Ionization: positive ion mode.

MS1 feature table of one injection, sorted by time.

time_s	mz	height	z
983	511.510	1.8e1	-
983	186.982	1.6e1	-
984	650.661	5.9e1	-
984	538.534	5.3e1	1
984	588.545	4.7e1	-
984	642.594	3.8e1	-
984	553.551	3.6e1	-
984	574.526	3.4e1	-
984	931.539	3.3e1	-
984	679.674	2.6e1	-
984	515.353	2.3e1	-
984	599.538	1.9e1	-
984	564.543	5.8e1	-
984	650.649	5.2e1	-
984	656.618	3.6e1	-
984	560.517	3.6e1	-
984	686.654	3.0e1	-
984	615.561	2.7e1	-
984	558.505	2.2e1	-
984	707.727	2.1e1	-
984	584.605	2.1e1	-
984	532.487	1.9e1	-
984	681.694	1.6e1	-
984	519.470	1.2e1	-
985	524.516	4.2e1	-
985	591.567	3.8e1	-
985	649.636	3.5e1	-
985	637.632	3.5e1	-
985	698.669	3.3e1	-
985	714.677	2.9e1	-
985	542.555	2.0e1	-
985	469.927	1.8e1	-
985	764.764	1.1e1	-
985	562.531	5.7e1	-
985	664.681	5.0e1	-
985	602.563	4.8e1	-
985	645.618	3.8e1	-
985	522.503	3.7e1	-
985	577.538	3.7e1	-
985	598.636	2.0e1	-
985	506.459	1.9e1	-
986	609.607	4.4e1	-
986	607.598	4.4e1	-
986	605.576	3.8e1	-
986	547.483	2.7e1	-
986	698.656	2.4e1	-
986	668.602	1.9e1	-
986	758.743	1.6e1	-
986	559.489	1.5e1	-
986	688.667	4.7e1	-
986	591.554	4.6e1	-
986	229.142	3.4e1	-
986	565.554	3.3e1	-
986	534.502	3.3e1	-
986	537.512	2.6e1	-
986	397.292	2.4e1	-
986	103.957	2.0e1	-
986	544.490	1.5e1	-
986	719.736	1.2e1	-
986	573.378	1.2e1	-
987	636.648	5.1e1	-
987	573.511	2.1e1	-
987	186.150	1.8e1	-
987	719.717	1.8e1	-
987	484.482	1.7e1	-
987	669.612	1.4e1	-
987	526.526	3.5e1	-
987	546.501	2.9e1	-
987	661.633	2.8e1	-
987	569.577	2.5e1	-
987	406.338	2.0e1	-
987	427.311	1.6e1	-
987	495.452	1.3e1	-
988	672.630	3.4e1	1
988	547.495	2.4e1	-
988	821.534	1.3e1	-
988	553.545	3.5e1	-
988	793.564	2.6e1	-
988	684.646	2.5e1	-
988	143.964	2.4e1	-
988	521.481	2.1e1	-
988	518.470	2.1e1	-
988	509.375	1.1e1	-
989	624.638	5.3e1	-
989	623.626	4.2e1	-
989	617.581	3.5e1	-
989	614.551	3.2e1	-
989	720.734	2.9e1	-
989	539.536	2.7e1	-
989	558.488	1.9e1	-
989	724.674	1.6e1	-
989	535.495	1.5e1	-
989	530.461	1.2e1	-
989	660.637	5.2e1	-
989	574.523	3.5e1	-
989	665.690	2.6e1	-
989	304.972	2.0e1	-
989	667.684	1.9e1	-
990	582.590	5.6e1	-
990	548.506	3.5e1	-
